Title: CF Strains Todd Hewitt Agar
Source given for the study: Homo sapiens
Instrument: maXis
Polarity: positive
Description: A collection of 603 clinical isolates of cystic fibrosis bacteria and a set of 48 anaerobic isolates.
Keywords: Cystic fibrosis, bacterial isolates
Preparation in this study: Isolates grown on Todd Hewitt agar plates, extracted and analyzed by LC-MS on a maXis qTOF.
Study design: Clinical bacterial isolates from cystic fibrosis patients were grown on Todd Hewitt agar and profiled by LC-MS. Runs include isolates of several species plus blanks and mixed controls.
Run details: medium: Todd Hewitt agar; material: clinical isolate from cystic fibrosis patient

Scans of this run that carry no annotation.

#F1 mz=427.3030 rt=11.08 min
90.974=0.144
158.963=0.131
162.052=0.124
176.070=0.142
184.893=0.221
226.950=0.332
240.141=0.126
242.853=0.126
244.072=0.153
249.108=0.099
256.259=0.113
258.881=0.126
301.145=0.115
308.957=0.099
312.837=0.117
323.993=0.104
357.152=0.156
371.150=0.230
382.732=0.147
383.245=0.115
408.385=0.138
409.410=0.124
424.256=0.194
424.444=0.113
425.227=0.219
425.357=0.120
425.415=0.117
427.304=1.000

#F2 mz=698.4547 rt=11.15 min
166.105=0.283
175.134=0.247
185.137=0.219
187.073=0.255
195.814=0.251
203.130=0.211
204.133=0.202
226.952=0.247
272.039=0.235
286.926=0.267
294.188=0.215
340.965=0.215
427.187=0.235
468.389=0.296
481.263=0.271
523.471=0.247
586.096=0.202
589.317=0.470
623.415=0.215
631.015=0.211
633.519=0.202
645.363=1.000
646.356=0.263
678.417=0.340
679.448=0.308
680.451=0.206
684.882=0.219
698.450=0.449

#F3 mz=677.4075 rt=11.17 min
120.056=0.095
137.099=0.101
176.068=0.113
201.954=0.125
227.178=0.095
252.870=0.133
274.955=0.111
291.803=0.105
343.968=0.113
354.889=0.097
356.407=0.099
379.110=0.107
393.082=0.101
440.119=0.113
445.818=0.119
455.191=0.101
487.339=0.111
538.847=0.117
542.689=0.115
568.316=0.143
580.197=0.111
621.367=0.103
632.394=0.101
663.440=0.115
674.465=0.101
675.424=0.099
675.460=0.105
677.404=1.000

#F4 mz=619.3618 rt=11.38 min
90.976=0.148
109.104=0.106
134.020=0.106
138.899=0.122
168.925=0.153
176.066=0.214
190.905=0.108
208.886=0.106
226.956=0.136
229.795=0.127
230.039=0.153
230.250=0.151
285.826=0.106
289.001=0.108
346.990=0.104
352.795=0.132
397.382=0.115
483.135=0.136
563.289=0.146
567.311=0.104
571.025=0.108
575.432=0.111
577.451=0.122
595.397=0.177
616.582=0.417
617.406=0.235
617.460=0.127
619.369=1.000

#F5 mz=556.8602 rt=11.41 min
87.042=0.286
90.976=1.000
135.005=0.324
138.122=0.319
139.075=0.313
175.030=0.243
216.923=0.222
218.921=0.232
226.947=0.940
240.048=0.297
263.139=0.351
266.218=0.232
355.061=0.238
371.159=0.254
395.921=0.216
396.800=0.243
414.273=0.270
432.975=0.303
435.809=0.222
459.269=0.265
486.960=0.400
505.704=0.249
509.399=0.243
515.341=0.313
553.350=0.243
553.577=0.270
553.836=0.216
554.861=0.238

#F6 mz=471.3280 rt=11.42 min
90.975=0.136
106.071=0.172
119.086=0.100
132.992=0.180
133.019=0.102
149.098=0.078
176.065=0.218
178.065=0.131
200.161=0.129
200.978=0.140
202.987=0.114
204.064=0.102
208.886=0.109
230.245=0.098
287.179=0.116
297.111=0.091
307.121=0.080
359.205=0.089
400.997=0.078
401.156=0.085
414.209=0.116
426.403=0.085
428.261=0.071
432.124=0.109
433.207=0.107
469.404=0.085
469.457=0.087
471.330=1.000

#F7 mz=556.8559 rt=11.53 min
133.085=0.419
134.017=0.359
135.000=0.299
158.964=0.425
160.032=0.305
172.028=0.323
183.202=0.365
185.930=0.341
200.950=0.347
204.868=0.347
216.923=1.000
218.918=0.605
226.950=0.970
228.957=0.431
248.874=0.353
292.968=0.311
294.934=0.371
311.830=0.323
327.204=0.353
329.204=0.359
350.069=0.323
356.977=0.365
389.189=0.425
499.179=0.311
501.460=0.305
525.422=0.311
553.836=0.341
554.864=0.617

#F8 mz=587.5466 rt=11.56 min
121.070=0.067
175.030=0.098
177.066=0.076
186.047=0.068
199.130=0.073
219.057=0.089
223.127=0.070
226.948=0.193
236.907=0.065
257.232=0.087
268.959=0.065
303.141=0.067
316.008=0.090
362.918=0.074
395.747=0.080
398.028=0.095
413.416=0.077
416.128=0.092
451.282=0.067
459.317=0.073
486.080=0.090
498.430=0.073
522.330=0.087
532.901=0.098
569.491=0.110
571.015=0.077
585.523=0.108
587.548=1.000

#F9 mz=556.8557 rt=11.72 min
80.950=0.806
101.067=0.806
132.995=0.806
135.009=0.736
158.963=1.000
186.988=0.764
199.028=0.819
216.912=0.736
216.929=0.917
218.913=0.847
219.062=0.833
282.815=0.792
284.801=0.736
288.156=0.750
293.217=0.722
306.896=0.750
311.284=0.736
315.336=0.736
316.233=0.847
319.049=0.889
325.018=0.819
385.167=0.778
400.987=0.778
515.312=0.917
553.450=0.750
554.276=0.806
554.351=0.750
554.873=0.972

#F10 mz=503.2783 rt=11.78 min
148.934=0.113
160.974=0.120
162.040=0.074
175.034=0.058
179.899=0.074
184.882=0.109
198.081=0.069
204.057=0.118
241.097=0.155
252.875=0.127
275.102=0.118
355.216=0.088
358.668=0.060
390.833=0.148
399.236=0.134
399.936=0.074
402.281=0.067
447.003=0.120
450.807=0.122
457.274=0.199
458.283=0.069
461.369=0.069
500.520=0.141
501.328=0.051
501.365=0.109
501.460=0.152
501.499=0.106
503.279=1.000

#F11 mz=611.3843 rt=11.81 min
87.043=0.101
157.116=0.104
158.963=0.111
166.099=0.101
166.117=0.142
216.912=0.133
255.236=0.109
258.163=0.167
270.973=0.133
281.003=0.104
283.270=0.101
288.821=0.106
299.296=0.111
308.291=0.114
311.290=0.126
342.866=0.162
412.792=0.106
477.500=0.114
543.409=0.104
544.976=0.109
546.964=0.121
553.600=0.111
570.747=0.150
574.367=0.145
608.329=0.159
608.412=1.000
609.414=0.705
611.377=0.423

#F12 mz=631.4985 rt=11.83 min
158.967=0.312
176.063=0.160
208.172=0.149
210.219=0.147
215.162=0.141
226.952=0.251
237.147=0.139
301.228=0.168
331.215=0.147
357.021=0.133
362.942=0.131
371.176=0.163
418.254=0.221
419.277=0.275
473.442=0.165
474.313=1.000
475.313=0.277
530.377=0.600
531.375=0.307
585.548=0.144
586.444=0.765
587.440=0.469
589.456=0.152
613.616=0.139
628.100=0.152
628.752=0.275
629.098=0.405
629.570=0.149

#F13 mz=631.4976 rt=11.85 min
90.973=0.099
122.983=0.092
135.008=0.101
158.967=0.208
176.066=0.094
218.923=0.111
226.953=0.287
306.141=0.102
307.126=0.109
326.945=0.090
356.792=0.104
357.198=0.094
371.269=0.128
406.996=0.113
418.251=0.239
467.368=0.116
474.315=0.932
475.318=0.413
476.320=0.113
476.369=0.102
530.379=0.783
531.378=0.218
585.526=0.150
586.438=1.000
587.445=0.169
588.463=0.092
628.753=0.142
628.760=0.102

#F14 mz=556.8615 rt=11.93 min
60.012=0.235
99.115=0.235
155.181=0.213
176.060=0.230
185.183=0.300
216.092=0.244
216.919=0.478
217.075=0.230
218.925=0.344
226.950=1.000
226.992=0.252
237.014=0.261
249.119=0.296
252.879=0.226
254.139=0.265
262.819=0.278
288.974=0.217
311.297=0.217
327.198=0.235
354.892=0.313
384.872=0.217
389.170=0.239
419.989=0.244
420.879=0.257
530.792=0.235
538.984=0.313
554.327=0.213
554.369=0.222

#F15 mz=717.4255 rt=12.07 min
109.104=0.134
124.083=0.105
134.827=0.118
151.108=0.109
164.113=0.158
175.028=0.098
180.111=0.114
195.003=0.168
197.010=0.125
198.038=0.110
216.923=0.125
226.952=0.168
243.942=0.101
272.168=0.107
306.004=0.116
310.027=0.134
310.902=0.099
325.892=0.109
328.034=0.099
336.959=0.107
378.009=0.116
385.228=0.164
386.908=0.112
497.282=1.000
498.279=0.282
545.444=0.109
577.518=0.118
717.428=0.291

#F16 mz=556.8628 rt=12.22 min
52.969=0.294
87.042=0.358
133.083=0.283
161.134=0.251
202.990=0.300
207.057=0.278
216.920=1.000
218.924=0.305
226.950=0.786
252.959=0.273
284.813=0.332
312.041=0.305
315.024=0.257
320.955=0.294
326.970=0.257
352.064=0.273
352.902=0.562
420.893=0.465
473.182=0.374
487.113=0.289
513.411=0.267
517.341=0.326
518.975=0.257
553.361=0.310
553.456=0.305
553.847=0.337
554.427=0.342
554.857=0.578

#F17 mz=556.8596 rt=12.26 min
70.895=0.284
96.008=0.293
134.998=0.205
158.969=0.439
159.104=0.260
160.962=0.255
184.008=0.222
216.922=0.582
217.005=0.222
218.915=0.385
226.951=1.000
254.979=0.230
260.944=0.251
269.997=0.331
284.685=0.213
324.902=0.276
345.836=0.247
350.960=0.251
354.990=0.193
360.178=0.255
363.111=0.213
387.060=0.260
490.989=0.197
512.383=0.230
544.172=0.255
554.211=0.264
555.035=0.197
555.334=0.326

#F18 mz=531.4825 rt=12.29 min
90.976=0.313
107.080=0.148
135.005=0.120
137.131=0.124
140.971=0.100
142.934=0.100
158.962=0.766
162.046=0.153
171.995=0.129
176.068=0.120
188.968=0.153
200.946=0.146
226.948=0.134
226.980=0.112
303.192=0.127
337.914=0.100
361.079=0.100
361.782=0.096
366.296=0.100
377.977=0.129
398.238=0.175
446.976=0.096
483.113=0.110
487.326=0.098
508.322=0.127
529.235=0.108
529.423=0.165
531.484=1.000

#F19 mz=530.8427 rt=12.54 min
84.045=0.185
90.979=0.157
107.967=0.137
130.966=0.132
155.080=0.130
158.962=0.581
161.013=0.125
162.045=0.130
175.152=0.137
185.885=0.125
192.031=0.145
218.150=0.125
226.950=1.000
227.962=0.135
228.965=0.125
230.949=0.125
270.005=0.152
270.943=0.135
283.269=0.140
306.996=0.142
313.830=0.137
324.989=0.135
328.892=0.145
362.928=0.130
386.135=0.137
470.812=0.175
483.247=0.140
528.542=0.127

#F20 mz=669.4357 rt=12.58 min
87.042=0.081
90.977=0.159
135.095=0.095
158.964=0.185
162.996=0.084
170.014=0.078
175.027=0.176
176.071=0.098
178.121=0.090
178.894=0.080
184.899=0.122
216.920=0.158
226.950=0.257
235.999=0.092
283.281=0.138
305.242=0.077
311.291=0.119
317.013=0.080
343.220=0.090
360.189=0.080
417.196=0.083
441.492=0.078
480.265=0.080
605.506=0.087
627.450=0.083
634.360=0.140
646.424=0.084
669.438=1.000

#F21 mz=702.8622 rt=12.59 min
90.977=0.356
135.116=0.135
142.968=0.175
148.034=0.151
157.116=0.137
158.961=0.248
162.074=0.191
163.055=0.189
216.923=0.299
226.949=1.000
237.219=0.156
297.008=0.132
298.029=0.137
312.038=0.156
328.988=0.156
342.167=0.151
362.918=0.140
384.112=0.135
389.912=0.140
420.789=0.140
461.923=0.245
489.347=0.186
498.865=0.175
643.137=0.164
645.367=0.437
646.357=0.151
698.932=0.137
699.537=0.164

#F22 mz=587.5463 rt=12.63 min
80.949=0.133
90.975=0.265
147.001=0.138
158.965=0.154
175.033=0.119
177.064=0.133
177.103=0.119
177.124=0.143
179.018=0.154
181.951=0.164
182.955=0.156
216.921=0.727
251.015=0.143
266.954=0.122
269.239=0.127
284.262=0.135
312.056=0.127
312.832=0.127
393.011=0.133
451.840=0.162
457.308=0.133
459.323=0.146
502.981=0.133
518.978=0.141
538.108=0.175
585.397=0.141
585.518=0.133
587.549=1.000

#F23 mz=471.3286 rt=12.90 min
90.973=0.116
110.884=0.105
159.086=0.111
200.950=0.098
204.081=0.096
211.792=0.067
212.172=0.060
213.090=0.073
262.244=0.089
270.040=0.080
271.116=0.082
286.988=0.149
311.186=0.094
426.375=0.069
427.299=0.080
468.463=0.114
469.100=0.062
469.130=0.062
469.311=0.122
469.387=0.151
471.332=1.000

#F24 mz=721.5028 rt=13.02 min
87.044=0.077
131.031=0.075
172.985=0.075
177.045=0.098
219.923=0.077
226.949=0.160
261.182=0.079
264.055=0.092
311.018=0.098
312.037=0.182
320.854=0.083
351.005=0.091
396.242=0.067
429.297=0.077
447.893=0.117
516.355=0.079
516.409=0.069
549.438=0.067
550.963=0.083
551.319=0.129
577.510=0.090
578.519=0.092
607.395=0.111
607.518=0.084
676.691=0.067
685.434=1.000
685.513=0.084
686.444=0.092

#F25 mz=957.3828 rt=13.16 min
90.984=0.071
184.895=0.108
224.982=0.101
226.952=1.000
227.954=0.114
233.174=0.083
289.161=0.076
291.149=0.086
293.995=0.076
294.936=0.132
296.297=0.212
352.967=0.093
362.999=0.095
422.878=0.074
429.278=0.073
480.737=0.079
530.986=0.073
547.833=0.076
583.891=0.104
624.865=0.083
679.292=0.074
685.432=0.233
686.441=0.136
686.479=0.095
701.396=0.076
731.415=0.092
775.944=0.076
824.640=0.096

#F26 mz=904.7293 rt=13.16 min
175.950=0.081
188.166=0.078
195.001=0.079
226.209=0.076
226.951=0.139
234.777=0.075
240.227=0.154
241.174=0.266
242.180=0.111
242.284=1.000
243.092=0.081
243.123=0.126
243.292=0.100
244.130=0.089
246.146=0.086
312.060=0.090
333.037=0.082
362.924=0.122
430.911=0.142
431.918=0.075
498.897=0.096
607.388=0.197
607.470=0.075
608.393=0.109
663.450=0.358
664.468=0.082
685.433=0.186
904.736=0.206

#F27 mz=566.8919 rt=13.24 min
90.980=0.100
95.086=0.075
99.046=0.086
107.965=0.063
127.087=0.108
158.934=0.069
158.965=0.492
162.044=0.052
208.916=0.052
216.922=0.057
226.953=1.000
226.980=0.067
227.959=0.072
295.166=0.052
313.985=0.073
320.863=0.066
347.796=0.069
362.926=0.076
364.839=0.044
383.838=0.083
420.824=0.057
426.134=0.086
430.895=0.046
451.247=0.083
509.258=0.047
563.448=0.075
564.382=0.063
564.458=0.062

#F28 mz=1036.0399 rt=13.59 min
115.039=0.136
307.117=0.094
331.116=0.096
344.909=0.123
507.530=0.161
769.670=0.219
791.799=0.123
797.773=0.223
799.408=0.130
815.348=0.132
819.987=0.156
844.555=0.127
858.122=0.100
861.089=0.109
869.439=0.181
883.771=0.165
884.758=0.154
890.023=0.141
892.171=0.176
911.615=0.123
936.792=0.150
942.990=0.107
943.741=0.096
943.998=1.000
944.099=0.107
945.007=0.248
945.107=0.098
960.666=0.096
